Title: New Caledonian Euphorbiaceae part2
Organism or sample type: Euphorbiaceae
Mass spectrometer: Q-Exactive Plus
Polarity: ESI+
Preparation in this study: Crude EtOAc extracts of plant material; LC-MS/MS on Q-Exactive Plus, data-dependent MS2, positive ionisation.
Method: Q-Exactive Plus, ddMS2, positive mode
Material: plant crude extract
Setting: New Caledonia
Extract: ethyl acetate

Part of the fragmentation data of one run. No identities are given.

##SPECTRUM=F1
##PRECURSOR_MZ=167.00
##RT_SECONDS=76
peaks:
61.0113,25.9;71.9299,7.0;72.9376,5.0;78.0140,5.9;79.0217,28.1;88.9531,8.1
90.9481,8.9;107.0861,5.3;116.9094,11.2;120.0810,5.0;134.9198,66.6;139.0003,16.4
141.0159,15.2;142.9669,32.7;143.9667,8.7;149.0234,10.4;152.9302,17.7;157.0109,100.0
//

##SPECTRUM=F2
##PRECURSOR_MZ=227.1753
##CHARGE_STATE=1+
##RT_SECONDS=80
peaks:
55.0549,2.8;83.0860,5.2;100.1123,100.0;101.1156,5.3;114.0914,5.5;121.0285,1.0
139.0089,1.0;139.0867,2.0;142.9500,1.7;167.0031,4.9;203.9387,2.2;208.9435,1.8
209.1647,14.0;210.1678,1.6;227.1753,9.5
//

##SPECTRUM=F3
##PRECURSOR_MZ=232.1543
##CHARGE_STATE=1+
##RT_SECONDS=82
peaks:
55.0549,5.1;69.0704,4.6;73.0655,1.6;79.0547,1.2;83.0497,2.0;96.0810,5.2
97.0651,1.7;101.0600,5.0;114.0915,100.0;115.0757,3.7;115.0948,5.0;132.1019,18.2
133.1051,1.0;214.1436,25.9;215.1461,3.1
//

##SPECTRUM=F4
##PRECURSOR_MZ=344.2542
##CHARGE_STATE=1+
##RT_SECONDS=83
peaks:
69.0704,1.7;89.0601,2.4;96.0812,5.9;113.1075,1.7;114.0915,100.0;115.0949,4.2
131.1179,18.9;195.1487,1.7;214.1435,3.5;226.1909,2.0;227.1751,35.4;228.1591,11.3
228.1790,2.2;244.2016,11.3;245.2063,1.6;326.2434,15.0;327.2252,10.0;328.2314,1.8
//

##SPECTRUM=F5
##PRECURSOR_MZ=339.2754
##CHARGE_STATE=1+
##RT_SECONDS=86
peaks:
69.0701,1.1;96.0811,10.2;97.0650,0.6;113.1075,2.4;114.0915,30.6;115.0948,0.9
131.1180,2.5;209.1648,4.4;226.1910,3.1;227.1751,12.7;228.1786,0.7;322.2486,0.9
339.2751,100.0
//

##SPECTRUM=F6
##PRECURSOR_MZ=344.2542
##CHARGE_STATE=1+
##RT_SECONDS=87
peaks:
51.9007,1.4;52.9378,1.5;64.9181,9.5;68.0361,1.6;72.0813,1.6;79.0217,6.6
89.0602,29.4;96.0811,7.2;114.0916,100.0;115.0949,3.6;131.1178,18.1;133.0862,6.6
227.0774,1.8;227.1755,33.2;228.1589,3.7;244.2015,9.8;326.2441,12.1;327.2295,2.1
//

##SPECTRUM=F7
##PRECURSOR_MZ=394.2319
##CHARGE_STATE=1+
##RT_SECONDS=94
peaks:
149.0240,0.6;150.0268,0.9;266.1836,28.7;267.1870,2.6;376.2171,0.6;377.2050,1.1
394.2312,100.0
//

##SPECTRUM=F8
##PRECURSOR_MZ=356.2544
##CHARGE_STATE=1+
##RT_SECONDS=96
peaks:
69.0703,1.6;85.0652,6.0;95.0496,2.5;96.0811,6.9;113.0598,4.5;113.1075,2.8
114.0915,100.0;115.0756,1.4;115.0950,3.6;131.1179,10.2;190.1226,3.1;207.1487,1.4
208.1331,13.3;226.1907,2.7;227.1750,9.5;228.1596,2.3;244.2017,3.6;338.2438,1.3
//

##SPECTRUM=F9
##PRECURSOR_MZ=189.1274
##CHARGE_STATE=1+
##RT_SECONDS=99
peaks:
69.0340,8.0;79.0216,13.9;95.0856,7.8;105.0704,14.6;107.0857,6.8;119.0856,22.4
133.1010,22.8;143.0851,7.8;144.9469,27.7;145.1007,14.7;147.0800,10.2;147.1167,32.7
156.0932,35.9;159.1165,12.7;161.1323,9.2;171.1167,86.1;174.1037,9.1;189.1271,100.0
//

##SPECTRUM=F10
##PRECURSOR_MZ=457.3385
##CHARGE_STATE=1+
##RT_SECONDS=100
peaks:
64.0159,4.5;96.0811,11.4;114.0915,100.0;115.0949,3.5;131.1178,12.8;209.1648,8.3
226.1912,6.7;227.1752,42.6;228.1592,18.8;228.1793,3.4;244.2016,14.4;327.2273,8.2
339.2755,2.9;340.2590,13.3;341.2382,3.3;357.2853,7.2;439.3275,12.5;440.3124,6.9
//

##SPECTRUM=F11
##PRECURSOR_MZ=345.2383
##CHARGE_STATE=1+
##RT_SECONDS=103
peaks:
55.0548,3.5;69.0703,3.2;83.0494,1.1;96.0810,8.7;101.0602,1.8;114.0915,100.0
115.0755,3.3;115.0947,4.3;132.1017,18.0;137.0598,3.0;195.1491,2.5;214.1434,2.3
227.1756,9.1;228.1591,59.4;229.1623,4.9;245.1855,15.0;327.2272,19.7;328.2317,3.3
//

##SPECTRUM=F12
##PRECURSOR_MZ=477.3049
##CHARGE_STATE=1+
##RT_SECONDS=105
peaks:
65.8885,2.0;65.8920,3.0;159.8642,1.8;189.9974,1.5;234.9910,1.7;338.3476,1.8
405.2837,2.7;459.2289,3.0;459.2935,90.0;460.2944,13.0;477.3043,100.0
//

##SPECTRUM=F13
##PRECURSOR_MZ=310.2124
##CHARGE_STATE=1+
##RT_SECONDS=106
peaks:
65.8846,2.2;65.8863,1.7;65.8897,4.5;84.0448,17.7;96.0446,14.5;114.0915,55.3
131.1177,15.0;152.1068,91.7;162.0910,46.1;179.1174,15.5;180.1018,100.0;181.1052,9.5
//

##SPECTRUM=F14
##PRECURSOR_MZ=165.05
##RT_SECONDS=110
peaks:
79.0215,1.4;84.9601,6.2;91.0547,2.7;105.0701,1.3;113.9637,1.4;114.9863,2.0
115.9645,2.8;119.0492,20.8;119.0856,1.5;120.0525,1.4;120.0806,2.3;123.0442,1.8
123.0803,1.5;137.0114,2.0;137.0960,2.1;142.9668,14.2;147.0439,100.0;148.0472,6.6
//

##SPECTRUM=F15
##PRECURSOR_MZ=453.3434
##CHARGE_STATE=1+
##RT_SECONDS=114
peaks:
96.0811,28.9;113.1076,13.4;114.0915,92.0;115.0945,3.8;208.1808,6.2;209.1647,100.0
210.1678,7.9;226.1911,36.2;227.1751,16.5;228.1592,32.1;321.2642,6.3;322.2484,89.7
323.2528,13.3;339.2751,12.9;340.2574,12.7;435.3328,46.9;436.3350,9.4;453.3430,54.6
//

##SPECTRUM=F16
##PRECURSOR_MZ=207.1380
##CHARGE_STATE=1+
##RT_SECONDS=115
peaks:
81.0703,8.2;85.0289,100.0;95.0858,6.0;105.0702,6.5;107.0858,8.6;109.1015,21.7
119.0858,7.8;121.1013,14.6;123.1169,84.4;124.1204,6.2;125.0597,9.2;147.0804,5.9
147.1167,13.4;149.0961,26.5;151.0753,6.8;184.9691,26.4;189.1273,11.3;207.1379,33.6
//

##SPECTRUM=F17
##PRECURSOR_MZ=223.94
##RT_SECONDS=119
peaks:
55.9351,8.8;61.0112,9.3;62.0191,100.0;63.9109,16.9;71.9297,14.7;72.9377,9.9
90.9480,10.7;93.0701,6.8;105.9170,6.0;118.9248,8.7;137.0117,8.5;146.9959,5.8
150.9508,6.9;155.9746,17.9;165.0067,35.2;165.0541,10.2;177.9564,9.9;178.9457,6.2
//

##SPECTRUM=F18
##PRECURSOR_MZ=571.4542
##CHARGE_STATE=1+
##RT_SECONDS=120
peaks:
64.9654,2.8;90.9402,2.7;108.1197,2.7;114.0915,100.0;209.1642,6.8;226.1921,4.8
227.1753,24.5;228.1595,20.9;244.2016,5.7;340.2572,6.1;341.2436,12.5;357.2843,5.4
453.3431,4.8
//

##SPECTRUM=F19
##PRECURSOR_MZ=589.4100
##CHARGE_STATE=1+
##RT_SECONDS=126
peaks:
64.2318,1.3;589.4126,100.0
//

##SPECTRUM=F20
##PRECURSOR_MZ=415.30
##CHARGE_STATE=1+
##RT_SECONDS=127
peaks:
69.0705,1.7;96.0812,3.4;113.1076,3.2;114.0916,100.0;115.0757,2.2;115.0949,11.1
132.1019,4.1;169.1335,2.4;209.1649,2.8;227.1752,5.9;228.1593,23.7;229.1627,6.7
245.1859,6.5;246.1886,1.5;340.2592,2.1;341.2413,5.3;342.2457,3.1;358.2689,1.4
//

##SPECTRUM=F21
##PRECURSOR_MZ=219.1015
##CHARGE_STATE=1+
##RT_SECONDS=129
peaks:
129.0699,14.6;131.0855,28.0;141.0698,15.1;157.0647,19.3;158.0724,7.0;159.0062,3.6
159.0803,30.3;169.0645,13.9;170.0724,6.0;174.0674,46.6;175.0749,12.5;186.0673,12.4
189.0908,100.0;190.0942,10.6;191.1067,6.5;201.0908,41.4;202.0940,5.4;219.1013,42.9
//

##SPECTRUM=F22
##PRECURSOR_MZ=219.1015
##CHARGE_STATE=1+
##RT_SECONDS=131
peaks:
114.0917,9.9;129.0700,13.5;131.0856,28.0;134.9561,10.3;141.0699,19.3;150.9509,8.7
157.0649,17.5;159.0805,29.6;169.0645,12.8;174.0674,52.9;175.0735,17.1;186.0675,14.2
189.0909,100.0;190.0943,25.7;192.9621,11.4;201.0911,38.6;202.0940,10.3;219.1015,37.0
//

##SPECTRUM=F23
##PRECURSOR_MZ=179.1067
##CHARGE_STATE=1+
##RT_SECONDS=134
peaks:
61.0113,5.3;91.0545,3.7;93.0702,11.5;105.0702,8.4;107.0858,31.0;109.1014,3.4
119.0856,5.5;121.0649,5.7;133.1012,55.2;134.1045,3.9;134.9561,18.6;135.1168,3.2
150.9510,13.3;152.9666,4.7;157.0108,9.4;161.0960,26.3;174.9849,9.5;179.1065,100.0
//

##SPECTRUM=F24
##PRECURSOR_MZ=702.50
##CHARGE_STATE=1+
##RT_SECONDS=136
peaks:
64.4060,1.6;702.4966,100.0
//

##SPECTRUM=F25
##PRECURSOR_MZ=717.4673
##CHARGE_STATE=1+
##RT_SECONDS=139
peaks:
61.9994,1.9;124.0619,2.4;481.8497,2.4;717.4668,100.0
//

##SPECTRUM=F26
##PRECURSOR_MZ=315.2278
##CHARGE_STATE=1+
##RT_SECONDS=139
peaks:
100.0760,19.1;101.0601,5.9;113.1076,2.1;114.0915,100.0;115.0950,4.7;118.0863,8.7
197.1652,2.1;213.1600,2.9;214.1435,16.7;231.1705,8.7
//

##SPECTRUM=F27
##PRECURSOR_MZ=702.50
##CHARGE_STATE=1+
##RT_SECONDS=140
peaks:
65.4270,2.3;299.0563,1.9;702.4960,100.0
//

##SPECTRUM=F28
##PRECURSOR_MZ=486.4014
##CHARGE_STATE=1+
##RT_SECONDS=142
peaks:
89.0601,3.4;100.9368,1.5;114.0915,100.0;115.0949,3.4;131.1182,3.6;169.9163,1.7
197.1646,3.2;209.1651,4.0;226.1913,3.1;227.1752,23.1;228.1595,14.1;244.2018,14.1
322.3634,1.8;339.2782,1.9;340.2597,11.8;341.2439,9.7;357.2856,9.0
//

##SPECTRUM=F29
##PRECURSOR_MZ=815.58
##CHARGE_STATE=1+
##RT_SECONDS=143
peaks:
64.2089,6.6;815.5798,100.0
//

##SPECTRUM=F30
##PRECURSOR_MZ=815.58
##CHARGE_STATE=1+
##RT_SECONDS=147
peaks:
107.0043,0.7;109.1313,0.8;390.3466,0.7;815.5793,100.0
//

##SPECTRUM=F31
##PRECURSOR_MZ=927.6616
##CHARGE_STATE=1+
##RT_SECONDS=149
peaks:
64.5777,2.2;927.6614,100.0
//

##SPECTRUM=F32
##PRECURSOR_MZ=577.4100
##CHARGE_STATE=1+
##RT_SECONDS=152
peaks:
114.0913,1.9;577.4122,100.0
//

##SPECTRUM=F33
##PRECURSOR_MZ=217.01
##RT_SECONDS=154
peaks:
61.0113,14.5;69.0704,1.0;79.0218,3.6;105.0701,2.2;133.1004,1.6;139.0000,8.3
155.0700,2.6;157.0108,100.0;161.0956,2.3;174.9852,3.7;199.0037,2.2;199.1486,1.7
//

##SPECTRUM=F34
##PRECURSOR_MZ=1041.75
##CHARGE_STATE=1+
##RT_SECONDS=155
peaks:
1040.7455,84.6;1041.7483,100.0
//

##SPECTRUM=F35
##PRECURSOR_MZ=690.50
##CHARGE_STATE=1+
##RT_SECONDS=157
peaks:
65.7379,2.2;114.0921,0.8;690.4957,100.0
//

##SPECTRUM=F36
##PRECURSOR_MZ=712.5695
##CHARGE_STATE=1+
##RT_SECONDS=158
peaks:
65.8930,3.5;96.0810,4.3;114.0914,100.0;209.1637,12.5;226.1914,10.4;227.1752,31.5
228.1587,35.3;244.2013,11.6;322.2495,14.0;339.2746,10.1;340.2588,20.1;341.2425,27.2
357.2852,11.8;435.3299,3.7;452.3569,8.4;453.3389,12.7;454.3282,3.5;470.3707,14.8
//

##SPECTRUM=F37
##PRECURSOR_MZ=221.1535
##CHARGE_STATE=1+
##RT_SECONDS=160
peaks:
62.0190,13.1;67.0548,23.4;79.0547,29.4;81.0703,16.6;91.0546,14.3;93.0702,100.0
95.0857,22.2;105.0701,13.9;107.0858,27.1;119.0855,38.3;121.1013,23.9;133.1014,11.9
161.1323,31.9;174.9848,22.4;175.1480,20.5;185.1324,15.0;203.1433,14.9;221.1528,23.5
//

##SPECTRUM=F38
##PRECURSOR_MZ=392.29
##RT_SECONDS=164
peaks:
57.0706,14.2;65.8907,1.4;65.8940,1.4;71.0861,13.5;96.0813,1.2;114.0917,31.1
115.0951,6.4;149.0234,100.0;150.0268,15.1;167.0336,1.7;209.1646,1.3;228.1593,1.8
//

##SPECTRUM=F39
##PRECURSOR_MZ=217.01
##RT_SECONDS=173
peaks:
61.0113,15.2;63.8907,11.0;79.0215,2.8;105.0701,2.9;107.0855,1.2;119.0856,2.0
139.0000,6.5;155.0697,1.0;157.0108,100.0;157.1014,1.2;159.1164,2.6;161.0957,3.2
174.9850,3.7;175.1121,1.0;199.0038,2.3;199.1481,2.0
//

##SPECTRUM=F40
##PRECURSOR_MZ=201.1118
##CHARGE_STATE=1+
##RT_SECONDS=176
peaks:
55.0548,57.7;57.0704,1.8;83.0494,21.8;95.0858,2.6;101.0598,82.3;111.0440,100.0
112.0475,1.9;114.0549,5.4;116.1069,7.0;128.9505,4.2;129.0543,49.9;145.1007,12.9
147.0645,8.5;155.1068,3.2;155.9743,8.7;159.1166,8.1;177.9560,6.8;201.1113,27.6
//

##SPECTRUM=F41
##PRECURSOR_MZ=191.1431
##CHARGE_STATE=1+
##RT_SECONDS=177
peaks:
61.0113,14.6;71.0497,25.1;85.0651,18.0;95.0859,13.7;105.0701,20.7;107.0857,60.6
109.1014,63.4;121.0649,12.4;121.1012,51.2;123.0806,19.2;131.0855,37.6;133.1012,32.2
135.0804,27.6;145.1010,13.6;147.1167,25.8;149.1324,18.2;173.1323,47.0;191.1427,100.0
//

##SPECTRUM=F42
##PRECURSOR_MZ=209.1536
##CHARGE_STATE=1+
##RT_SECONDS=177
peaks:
95.0856,12.6;107.0857,21.4;109.0650,100.0;109.1014,19.1;121.1013,14.7;123.0805,19.0
133.1011,13.7;135.0803,28.6;149.1322,16.1;151.1116,68.9;168.9158,15.5;173.1323,13.6
185.9276,19.9;185.9633,10.5;186.9272,34.2;191.1427,55.8;203.9381,45.6;209.1532,21.6
//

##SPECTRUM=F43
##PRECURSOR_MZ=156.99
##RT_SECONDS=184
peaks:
53.9397,3.8;61.0112,3.1;72.9376,1.9;74.9380,9.8;78.9975,18.2;92.9484,3.2
97.0079,29.0;106.9921,89.9;110.0715,1.9;113.9638,1.9;114.9662,1.6;115.9641,37.3
116.0054,4.0;125.0025,100.0;126.9554,5.6;133.9500,3.2;133.9744,5.7;144.9657,1.4
//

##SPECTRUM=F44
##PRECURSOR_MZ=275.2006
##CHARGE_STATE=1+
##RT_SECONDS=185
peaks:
64.9912,22.7;67.0546,17.1;69.0703,9.1;79.0216,9.3;79.0546,10.1;81.0701,25.1
91.0544,22.5;93.0701,15.8;95.0858,17.3;105.0699,50.1;107.0856,16.6;119.0857,54.9
133.1012,78.9;145.1011,16.8;147.1167,59.7;161.1319,24.8;208.8826,8.7;275.1996,100.0
//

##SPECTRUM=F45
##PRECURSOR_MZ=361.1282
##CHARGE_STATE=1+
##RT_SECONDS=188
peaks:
65.9909,3.0;65.9938,3.7;67.0548,94.5;69.0341,10.3;81.0339,9.9;95.0493,3.4
97.0282,3.6;105.0337,100.0;107.0490,3.1;109.0284,5.9;114.0915,9.9;127.0388,26.4
165.0909,3.0;167.0702,3.6;181.0856,3.4;189.0907,3.8;193.9933,2.9;307.0734,2.7
//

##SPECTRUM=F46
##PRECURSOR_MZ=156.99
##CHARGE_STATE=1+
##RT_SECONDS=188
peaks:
53.9397,3.5;60.9868,1.6;61.0112,2.9;72.9376,2.3;74.9380,10.7;78.9974,17.4
92.9484,3.9;97.0079,29.2;106.9921,91.7;110.0712,1.8;113.9638,2.0;115.9641,38.8
116.0052,2.8;125.0025,100.0;126.9553,5.2;133.9498,2.8;133.9745,6.2;144.9657,1.8
//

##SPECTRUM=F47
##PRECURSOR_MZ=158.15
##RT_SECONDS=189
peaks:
55.9351,38.8;72.9376,6.2;78.9975,19.4;88.9688,7.3;90.9480,8.2;97.0079,27.9
102.0916,7.8;106.9921,100.0;107.9506,8.3;114.9716,5.4;117.9596,8.5;125.0025,97.6
125.9609,4.2;128.9507,51.8;135.9452,26.3;146.9611,13.0;153.9556,7.9;158.1537,19.0
//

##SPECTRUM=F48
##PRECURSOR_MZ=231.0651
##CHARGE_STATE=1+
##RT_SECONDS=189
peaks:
114.0913,20.9;129.0699,100.0;130.0733,7.7;131.0855,6.8;143.0491,11.5;145.0646,3.4
152.9450,3.2;157.0647,66.0;158.0678,5.7;172.0518,5.9;173.0595,49.9;174.0635,5.9
185.0597,34.6;187.0752,25.5;203.9387,5.8;213.0542,7.7;226.9542,9.4;231.0647,8.1
//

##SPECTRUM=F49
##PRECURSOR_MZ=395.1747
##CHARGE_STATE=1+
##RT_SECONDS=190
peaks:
57.0704,2.5;64.8897,3.0;96.0810,3.6;98.0966,100.0;99.0998,4.0;114.0917,1.5
182.1536,16.1;294.0909,2.1;311.1165,50.5;312.1200,5.6;329.1977,1.9;395.1741,2.3
//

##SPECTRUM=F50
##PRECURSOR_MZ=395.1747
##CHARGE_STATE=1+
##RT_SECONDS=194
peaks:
57.0705,2.0;85.0650,1.6;96.0810,3.0;98.0967,100.0;99.0998,3.6;182.1538,16.1
183.1571,1.1;293.1059,1.2;294.0889,2.2;311.1167,54.6;312.1194,6.2;329.1983,1.6
395.1745,2.7
//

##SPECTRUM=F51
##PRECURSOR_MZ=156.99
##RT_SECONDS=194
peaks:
53.9397,3.5;61.0112,2.8;63.0027,1.7;72.9377,2.3;74.9380,12.2;78.9975,16.3
92.9484,3.8;97.0079,29.1;106.9921,97.3;110.0716,1.8;113.9636,1.7;114.9653,1.6
115.9642,41.3;116.0054,2.8;125.0025,100.0;126.9554,5.2;133.9500,2.7;133.9745,6.7
//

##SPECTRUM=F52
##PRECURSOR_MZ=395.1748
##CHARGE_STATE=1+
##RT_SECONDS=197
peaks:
57.0705,2.8;85.0651,1.8;96.0811,2.8;98.0967,100.0;99.1001,2.9;182.1537,17.8
183.1577,1.0;293.1076,1.7;294.0905,2.7;311.1166,53.2;312.1194,4.2;395.1743,2.2
//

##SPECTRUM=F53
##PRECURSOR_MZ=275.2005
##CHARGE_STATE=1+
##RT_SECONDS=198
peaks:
55.0549,23.3;67.0548,29.7;79.0547,24.0;81.0704,41.8;91.0545,45.6;93.0703,37.6
95.0857,34.9;105.0700,79.6;107.0856,43.1;119.0855,60.5;121.1016,22.8;131.0853,37.1
133.1011,96.4;145.1009,32.8;147.1167,66.5;159.1167,27.8;161.1322,23.5;275.2000,100.0
//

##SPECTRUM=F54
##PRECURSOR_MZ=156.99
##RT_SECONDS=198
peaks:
53.9398,2.6;61.0112,2.7;63.0027,1.9;72.9377,1.7;74.9380,11.5;78.9975,17.4
92.9484,3.9;97.0079,27.7;106.9921,94.6;110.0716,2.2;113.9637,2.2;115.9642,42.4
116.0054,3.6;125.0025,100.0;126.9555,5.1;130.0078,1.7;133.9499,2.7;133.9745,7.8
//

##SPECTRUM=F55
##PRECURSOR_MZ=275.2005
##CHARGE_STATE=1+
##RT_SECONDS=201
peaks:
67.0548,28.8;69.0704,25.4;79.0546,25.8;81.0703,46.4;91.0546,42.9;93.0702,39.1
95.0858,30.8;105.0701,76.2;107.0857,34.2;119.0857,60.1;121.1013,28.5;131.0855,23.9
133.1011,100.0;145.1011,30.8;147.1167,67.2;159.1167,22.2;163.1116,23.0;275.2000,87.7
//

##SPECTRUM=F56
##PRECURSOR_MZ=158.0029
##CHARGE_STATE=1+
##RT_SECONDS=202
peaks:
55.9351,28.9;72.9377,4.8;74.9380,4.2;78.9975,20.2;88.9688,5.6;90.9481,6.0
97.0079,24.6;106.9922,100.0;107.9507,5.9;114.9717,5.3;115.9642,11.5;117.9349,4.0
117.9597,7.9;125.0026,81.3;128.9508,39.5;135.9453,18.8;146.9612,9.1;153.9558,5.6
//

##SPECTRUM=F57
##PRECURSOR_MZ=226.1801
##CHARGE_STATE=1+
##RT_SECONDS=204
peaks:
55.0549,24.5;57.0705,25.0;67.0548,29.6;69.0704,35.0;81.0703,69.1;83.0859,76.7
93.0702,27.0;95.0858,52.5;97.0653,23.8;97.1015,51.1;107.0857,47.3;111.0806,19.2
114.0915,15.7;121.1012,40.0;124.1121,20.9;163.1479,52.6;180.1745,100.0;226.1802,27.8
//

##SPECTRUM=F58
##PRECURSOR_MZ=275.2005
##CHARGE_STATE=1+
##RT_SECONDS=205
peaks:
67.0548,44.0;81.0702,61.3;91.0545,46.1;93.0702,44.2;95.0860,35.5;105.0700,98.1
107.0856,31.0;119.0856,97.6;121.1014,29.1;131.0855,29.9;133.1010,100.0;145.1010,30.3
147.1166,86.5;159.1165,41.2;161.1323,34.2;173.1324,22.9;257.1895,23.6;275.1998,97.2
//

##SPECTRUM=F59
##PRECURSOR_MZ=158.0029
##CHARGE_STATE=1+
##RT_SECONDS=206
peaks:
55.9351,28.9;72.9376,4.3;74.9380,4.4;78.9975,20.0;88.9688,5.1;90.9481,6.7
97.0079,24.2;106.9921,100.0;107.9506,6.0;114.9716,4.6;115.9642,11.9;117.9349,3.9
117.9596,9.4;125.0025,84.3;128.9507,40.1;135.9452,19.7;146.9611,9.7;153.9557,5.2
//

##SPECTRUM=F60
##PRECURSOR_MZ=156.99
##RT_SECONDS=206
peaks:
53.9397,3.5;61.0112,2.1;72.9376,2.4;74.9380,14.5;78.9975,16.8;92.9484,4.7
97.0078,30.5;106.9921,96.3;110.0715,2.0;113.9636,2.1;114.9669,1.6;115.9641,46.4
116.0054,2.4;125.0025,100.0;126.9553,5.3;130.0076,2.0;133.9499,1.9;133.9745,7.8
//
